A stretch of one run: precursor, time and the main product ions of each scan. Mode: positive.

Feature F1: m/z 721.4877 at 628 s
102.067	99
117.091	69
124.083	84
146.096	90
168.106	83
186.127	78
190.121	75
409.265	73
621.422	100
679.469	71

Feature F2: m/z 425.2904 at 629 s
87.052	9
107.062	10
172.103	24
186.114	10
192.141	8
243.173	8
254.109	9
315.199	8
423.265	11
425.290	100

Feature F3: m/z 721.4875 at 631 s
117.091	90
124.081	100
133.087	77
168.107	82
193.114	87
351.224	72
380.246	91
438.286	82
496.332	71
621.419	73

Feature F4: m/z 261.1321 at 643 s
101.059	14
144.103	11
146.093	11
176.079	11
186.112	17
196.149	11
215.894	11
217.155	13
259.114	29
261.133	100

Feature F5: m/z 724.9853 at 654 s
157.102	78
168.106	72
190.118	62
409.271	100
409.760	62
429.276	64
438.286	86
467.307	59
505.334	65
554.370	78

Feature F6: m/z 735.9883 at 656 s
117.092	80
124.082	100
177.113	95
186.124	80
313.207	73
409.270	81
409.767	76
438.789	86
496.325	86
679.463	81

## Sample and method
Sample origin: Zea mays
Mass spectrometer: maXis
Preparation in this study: Rhizosphere extracted with 80% methanol; maXis QTOF, C18 column, positive mode, 5 µL injection.
Method: C18 column, positive mode, maXis
Extract: 80% methanol
Treatment: LB only (control)
Material: maize rhizosphere
Dataset: 2015 10 05 BacilliInteractions
Repository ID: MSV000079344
